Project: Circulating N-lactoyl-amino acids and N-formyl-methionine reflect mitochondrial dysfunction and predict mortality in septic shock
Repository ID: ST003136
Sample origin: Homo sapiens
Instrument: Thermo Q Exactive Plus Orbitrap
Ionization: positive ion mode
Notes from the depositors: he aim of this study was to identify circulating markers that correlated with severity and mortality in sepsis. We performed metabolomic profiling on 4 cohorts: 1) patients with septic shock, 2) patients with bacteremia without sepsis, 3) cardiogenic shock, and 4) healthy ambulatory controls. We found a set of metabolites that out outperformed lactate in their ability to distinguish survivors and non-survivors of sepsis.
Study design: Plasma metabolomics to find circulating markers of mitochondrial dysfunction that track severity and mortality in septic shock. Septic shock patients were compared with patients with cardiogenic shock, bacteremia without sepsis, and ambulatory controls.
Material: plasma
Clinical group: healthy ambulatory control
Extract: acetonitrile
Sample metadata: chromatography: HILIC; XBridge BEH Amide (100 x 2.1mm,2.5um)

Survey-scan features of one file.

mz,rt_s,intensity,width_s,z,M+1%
138.066,255,5.3e4,19,-,-
379.137,255,5.0e4,6,-,-
73.028,255,4.6e4,6,-,-
155.087,255,4.3e4,11,-,-
364.196,256,1.1e6,5,1,18
257.074,256,7.4e5,7,-,-
314.181,256,6.4e5,5,1,16
86.099,256,4.7e5,6,-,-
86.100,256,4.0e5,6,-,-
347.170,256,2.8e5,5,-,-
192.089,256,2.5e5,11,-,-
162.055,256,2.0e5,8,-,-
319.136,256,1.9e5,5,-,-
86.101,256,1.8e5,6,-,-
297.154,256,1.6e5,5,-,-
131.278,256,1.4e5,6,-,-
242.051,256,1.4e5,6,-,-
86.102,256,1.3e5,4,-,-
366.187,256,1.1e5,5,-,-
86.070,256,1.1e5,7,-,-
289.070,256,1.0e5,24,-,-
229.037,256,9.6e4,10,-,-
230.139,256,8.8e4,12,-,-
264.034,256,8.3e4,7,-,-
97.076,256,7.1e4,18,-,-
382.140,256,5.2e4,11,-,-
100.051,256,3.9e4,13,-,-
291.065,256,3.5e4,10,-,-
115.087,258,9.4e5,8,1,5
369.152,258,8.8e5,8,1,19
405.223,258,5.1e5,6,1,17
176.029,258,3.8e5,5,-,-
104.071,258,2.4e5,24,-,-
273.048,258,2.3e5,7,-,-
181.046,258,2.1e5,5,-,-
392.228,258,1.6e5,5,-,-
385.126,258,1.1e5,6,-,-
371.032,258,7.5e4,6,-,-
286.114,258,6.3e4,8,-,-
137.082,258,5.8e4,5,-,-
93.065,258,5.4e4,10,-,-
276.144,258,4.7e4,5,-,-
283.033,259,4.1e5,6,-,-
187.058,259,1.7e5,6,-,-
200.092,259,1.2e5,6,-,-
640.368,259,1.1e5,6,1,40
210.113,259,5.7e4,6,-,-
255.123,259,4.2e4,5,-,-
263.139,260,9.7e5,6,1,14
202.119,260,7.6e5,8,1,9
270.155,260,3.4e5,5,-,-
253.128,260,3.2e5,5,-,-
137.069,260,3.0e5,8,-,-
289.040,260,2.9e5,6,-,-
473.063,260,1.7e5,5,-,-
245.077,260,1.7e5,6,-,-
277.105,260,1.5e5,5,-,-
275.110,260,1.0e5,5,-,-
638.353,260,1.0e5,8,1,32
495.046,260,8.9e4,5,-,-
147.047,260,6.1e4,6,-,-
223.108,260,6.1e4,6,-,-
164.074,260,5.0e4,5,-,-
618.384,260,4.9e4,10,-,-
174.112,260,4.2e4,13,-,-
199.001,261,9.2e5,50,-,-
276.180,261,8.4e5,5,1,15
142.086,261,3.6e5,7,-,-
434.999,261,1.4e5,6,-,-
168.077,261,6.0e4,7,-,-
215.064,261,5.9e4,6,-,-
244.968,261,5.4e4,6,-,-
492.958,261,5.0e4,7,-,-
160.043,261,4.8e4,5,-,-
177.033,261,4.6e4,6,-,-
185.989,261,4.5e4,7,-,-
70.065,261,3.9e4,12,-,-
344.911,261,3.6e4,6,-,-
264.082,262,4.4e5,5,-,-
413.017,262,4.1e5,7,1,13
278.171,262,3.7e5,5,-,-
228.994,262,3.2e5,10,-,-
202.107,262,2.7e5,6,-,-
159.113,262,2.7e5,6,-,-
90.055,262,1.2e5,11,-,-
184.097,262,8.6e4,5,-,-
322.040,262,7.9e4,5,-,-
381.105,262,5.5e4,7,-,-
286.107,262,5.3e4,5,-,-
172.072,262,4.9e4,24,-,-
84.081,264,4.2e5,6,-,-
165.014,264,2.9e5,10,-,-
209.102,264,2.0e5,5,-,-
246.108,264,1.2e5,7,-,-
182.080,264,8.1e4,12,-,-
261.094,264,7.9e4,7,-,-
616.368,264,7.0e4,4,-,-
249.110,264,4.7e4,7,-,-
601.265,264,4.5e4,7,-,-
256.058,264,4.0e4,6,-,-
140.038,265,8.7e5,6,-,-
100.076,265,5.6e5,6,-,-
184.001,265,3.8e5,6,-,-
162.019,265,3.7e5,6,-,-
305.087,265,2.5e5,5,-,-
160.097,265,2.3e5,6,-,-
240.084,265,2.1e5,11,-,-
152.071,265,1.9e5,4,-,-
327.068,265,1.6e5,5,-,-
271.132,265,1.5e5,6,-,-
158.081,265,1.3e5,7,-,-
478.264,265,1.1e5,5,-,-
265.056,265,1.0e5,6,-,-
382.071,265,9.1e4,12,-,-
175.086,265,8.9e4,7,-,-
129.055,265,7.7e4,5,-,-
237.087,265,7.6e4,7,-,-
259.048,265,7.2e4,5,-,-
141.066,265,6.9e4,12,-,-
218.102,265,6.8e4,5,-,-
154.084,265,6.1e4,5,-,-
234.087,265,5.7e4,15,-,-
495.236,265,4.2e4,6,-,-
279.134,265,4.1e4,5,-,-
418.047,265,3.7e4,8,-,-
261.077,265,3.4e4,24,-,-
243.074,266,4.9e5,6,-,-
199.063,266,4.0e5,6,-,-
171.113,266,1.7e5,8,-,-
341.098,266,1.1e5,6,-,-
115.075,266,8.4e4,6,-,-
349.197,266,7.7e4,8,-,-
408.180,266,6.7e4,7,-,-
440.029,266,5.7e4,6,-,-
275.124,266,4.5e4,6,-,-
81.053,266,4.4e4,37,-,-
343.094,266,4.0e4,5,-,-
547.102,266,3.8e4,7,-,-
152.068,267,8.4e5,5,-,-
221.045,267,5.2e5,6,-,-
174.050,267,4.7e5,5,-,-
329.142,267,2.1e5,6,-,-
82.065,267,1.4e5,6,-,-
168.042,267,1.3e5,6,-,-
98.071,267,1.1e5,26,-,-
127.050,267,9.8e4,6,-,-
189.123,267,9.8e4,6,-,-
156.065,267,8.6e4,5,-,-
215.103,267,6.9e4,7,-,-
237.019,267,6.8e4,5,-,-
188.128,267,6.8e4,8,-,-
303.145,267,6.7e4,5,-,-
74.024,267,6.5e4,10,-,-
224.095,267,6.2e4,13,-,-
318.090,267,5.2e4,5,-,-
112.076,267,4.3e4,15,-,-
85.077,267,3.8e4,12,-,-
70.073,267,3.7e4,5,-,-
180.049,267,3.5e4,11,-,-
172.097,268,9.5e5,6,1,8
148.097,268,8.7e5,6,-,-
88.076,268,4.3e5,71,-,-
128.071,268,3.5e5,7,-,-
194.079,268,1.5e5,5,-,-
192.123,268,1.0e5,8,-,-
353.192,268,8.1e4,7,-,-
162.113,268,7.1e4,12,-,-
208.094,268,7.0e4,6,-,-
216.058,268,6.6e4,8,-,-
103.050,268,6.5e4,23,-,-
258.068,268,6.1e4,6,-,-
255.134,268,6.0e4,6,-,-
120.056,268,4.0e4,18,-,-
225.207,268,3.4e4,23,-,-
114.066,270,7.1e5,12,-,-
213.063,270,6.6e5,6,1,11
204.087,270,5.4e5,8,1,8
192.089,270,3.5e5,6,-,-
206.040,270,2.4e5,5,-,-
129.102,270,2.2e5,7,-,-
186.076,270,1.8e5,7,-,-
162.055,270,1.7e5,6,-,-
138.055,270,1.3e5,8,-,-
277.116,270,1.0e5,7,-,-
585.270,270,9.1e4,7,1,47
592.369,270,6.0e4,7,-,-
96.044,270,5.5e4,60,-,-
192.102,270,5.2e4,5,-,-
122.081,271,1.1e6,6,-,-
162.076,271,3.8e5,6,-,-
184.058,271,3.7e5,6,-,-
104.992,271,3.3e5,34,-,-
75.055,271,2.1e5,81,-,-
229.037,271,2.0e5,6,-,-
99.055,271,1.9e5,30,-,-
121.040,271,1.8e5,5,-,-
230.139,271,1.6e5,7,-,-
99.067,271,1.1e5,39,-,-
187.058,271,1.0e5,5,-,-
126.055,271,7.2e4,10,-,-
140.047,271,5.8e4,5,-,-
193.097,271,4.7e4,18,-,-
185.129,271,4.2e4,9,-,-
170.118,271,3.9e4,5,-,-
114.055,272,9.9e5,6,1,5
168.063,272,7.8e5,5,-,-
260.053,272,7.7e5,9,1,10
132.066,272,6.7e5,6,-,-
154.047,272,5.2e5,6,-,-
200.997,272,3.5e5,37,-,-
301.038,272,3.1e5,4,-,-
180.099,272,2.5e5,6,-,-
173.071,272,2.3e5,22,-,-
204.044,272,2.0e5,6,-,-
306.002,272,1.7e5,11,-,-
177.988,272,1.7e5,5,-,-
76.039,272,1.0e5,12,-,-
161.071,272,8.4e4,11,-,-
240.121,272,8.2e4,5,-,-
288.087,272,7.9e4,9,-,-
386.124,272,7.8e4,7,-,-
279.031,272,7.7e4,5,-,-
501.199,272,6.7e4,10,-,-
72.044,272,6.6e4,12,-,-
188.049,272,6.3e4,5,-,-
97.040,272,6.3e4,80,-,-
321.078,272,6.0e4,6,-,-
439.121,272,4.7e4,13,-,-
95.060,272,4.7e4,7,-,-
330.098,272,4.5e4,6,-,-
334.137,272,4.4e4,17,-,-
202.069,272,4.1e4,13,-,-
399.128,272,3.8e4,12,-,-
315.088,272,3.7e4,6,-,-
194.022,273,9.6e5,8,-,-
102.055,273,6.9e5,7,-,-
85.028,273,4.5e5,5,-,-
222.097,273,4.0e5,11,1,8
148.043,273,3.2e5,5,-,-
359.124,273,3.1e5,9,1,14
151.058,273,2.6e5,6,-,-
216.171,273,2.6e5,5,-,-
243.140,273,2.5e5,5,-,-
333.047,273,2.4e5,5,-,-
200.128,273,2.3e5,7,-,-
87.026,273,2.1e5,6,-,-
157.061,273,2.1e5,5,-,-
144.066,273,2.0e5,12,-,-
430.161,273,1.9e5,11,1,17
220.151,273,1.6e5,5,-,-
102.037,273,1.6e5,6,-,-
222.155,273,1.6e5,5,-,-
251.075,273,1.4e5,5,-,-
151.055,273,1.4e5,6,-,-
365.055,273,1.1e5,6,-,-
219.973,273,9.3e4,5,-,-
139.988,273,8.7e4,26,-,-
433.071,273,8.4e4,5,-,-
375.098,273,7.4e4,9,-,-
265.999,273,6.9e4,5,-,-
200.004,273,6.3e4,48,-,-
146.027,273,5.8e4,5,-,-
219.135,273,5.4e4,5,-,-
105.037,273,5.3e4,5,-,-
446.135,273,5.1e4,10,-,-
478.215,273,5.0e4,8,-,-
141.041,273,4.8e4,12,-,-
457.161,273,4.5e4,7,-,-
115.095,273,4.4e4,19,-,-
528.198,273,3.4e4,13,-,-
246.095,275,6.5e5,5,-,-
263.053,275,4.7e5,4,-,-
262.038,275,3.6e5,8,-,-
261.217,275,1.9e5,7,-,-
302.196,275,1.3e5,5,-,-
224.113,275,1.1e5,6,-,-
166.975,275,1.1e5,6,-,-
195.113,275,1.0e5,6,-,-
163.053,275,8.5e4,6,-,-
212.103,275,6.7e4,5,-,-
123.055,275,6.6e4,11,-,-
209.996,275,5.8e4,5,-,-
245.037,275,5.1e4,7,-,-
434.165,275,3.4e4,13,-,-
279.084,276,6.8e5,5,-,-
202.107,276,4.2e5,5,-,-
196.986,276,1.6e5,8,-,-
251.981,276,1.0e5,8,-,-
73.076,276,9.2e4,19,-,-
284.020,276,8.8e4,7,-,-
147.118,276,8.5e4,5,-,-
239.091,277,4.5e5,5,-,-
350.121,277,1.4e5,14,-,-
234.015,277,7.6e4,7,-,-
202.994,277,7.6e4,16,-,-
187.126,277,5.0e4,13,-,-
178.035,277,5.0e4,38,-,-
144.043,278,3.0e5,5,-,-
275.197,278,2.0e5,5,-,-
367.150,278,8.8e4,7,-,-
279.159,278,8.5e4,10,-,-
373.170,278,7.7e4,10,-,-
128.953,279,1.0e6,8,-,-
273.121,279,8.6e5,6,-,-
299.137,279,3.3e5,5,-,-
262.178,279,2.2e5,5,-,-
328.139,279,2.0e5,7,-,-
118.790,279,1.5e5,8,-,-
356.141,279,1.3e5,13,-,-
236.163,279,1.3e5,5,-,-
159.970,279,1.1e5,22,-,-
131.090,281,5.9e5,6,-,-
182.058,281,3.4e5,7,-,-
157.975,281,2.0e5,42,-,-
334.159,281,1.6e5,8,-,-
117.390,281,1.5e5,10,-,-
118.788,281,1.3e5,11,-,-
206.067,281,5.1e4,34,-,-
156.077,282,8.0e5,14,-,-
152.069,282,2.7e5,7,-,-
249.992,282,1.4e5,5,-,-
200.041,282,1.2e5,5,-,-
433.031,283,7.8e5,9,-,-
178.086,283,3.8e5,6,-,-
118.072,283,2.5e5,10,-,-
98.096,283,2.3e5,6,-,-
859.048,283,7.2e4,6,-,-
203.151,283,6.8e4,6,-,-
173.071,283,6.2e4,8,-,-
104.178,283,5.6e4,10,-,-
162.112,284,1.1e6,6,1,7
104.113,284,2.9e5,9,-,-
104.142,284,2.7e5,11,-,-
177.134,284,2.5e5,6,-,-
233.063,284,1.8e5,9,-,-
104.120,284,1.8e5,5,-,-
616.071,284,1.7e5,7,-,-
449.005,284,1.6e5,8,-,-
815.084,284,1.0e5,6,-,-
104.689,284,7.4e4,6,-,-
103.530,284,7.2e4,6,-,-
152.071,284,5.8e4,11,-,-
258.108,285,1.7e5,5,-,-
126.066,285,1.4e5,6,-,-
223.055,285,1.0e5,6,-,-
260.053,285,7.7e4,5,-,-
389.067,285,6.9e4,6,-,-
387.102,285,6.1e4,5,-,-
176.111,285,4.5e4,6,-,-
228.010,287,9.6e5,9,1,5
427.023,287,7.8e5,8,1,8
799.110,287,7.2e5,6,1,26
226.045,287,5.6e5,7,-,-
244.079,287,5.2e5,8,1,11
118.065,287,4.3e5,6,-,-
148.114,287,3.3e5,11,-,-
183.079,287,3.2e5,6,-,-
121.065,287,3.0e5,6,-,-
243.984,287,2.9e5,8,-,-
206.028,287,1.8e5,7,-,-
638.053,287,1.7e5,7,-,-
843.074,287,1.7e5,6,-,-
220.037,287,1.5e5,7,-,-
107.049,287,1.4e5,6,-,-
103.054,287,1.4e5,6,-,-
185.004,287,1.3e5,7,-,-
137.060,287,1.1e5,6,-,-
116.107,287,1.1e5,19,-,-
260.161,287,1.0e5,5,-,-
434.035,287,7.9e4,7,-,-
348.077,287,7.6e4,5,-,-
385.004,287,7.0e4,6,-,-
594.088,287,6.6e4,6,-,-
188.071,287,6.4e4,18,-,-
184.047,287,6.1e4,5,-,-
322.004,287,5.5e4,6,-,-
77.038,287,5.4e4,6,-,-
222.002,287,5.2e4,5,-,-
201.160,287,3.8e4,7,-,-
72.081,288,9.6e5,5,-,-
307.026,288,8.6e5,7,-,-
190.026,288,4.1e5,5,-,-
168.044,288,3.5e5,6,-,-
349.073,288,3.1e5,7,-,-
495.076,288,3.1e5,6,-,-
306.030,288,2.3e5,7,-,-
241.079,288,2.2e5,6,-,-
118.130,288,2.0e5,12,-,-
246.095,288,1.8e5,7,-,-
323.000,288,1.6e5,9,-,-
286.128,288,1.4e5,5,-,-
363.155,288,1.2e5,5,-,-
477.213,288,1.0e5,13,-,-
821.092,288,9.1e4,6,-,-
206.000,288,9.0e4,5,-,-
216.027,288,8.9e4,9,-,-
245.124,288,8.4e4,11,-,-
134.060,288,8.3e4,5,-,-
109.065,288,8.0e4,5,-,-
191.081,288,7.9e4,13,-,-
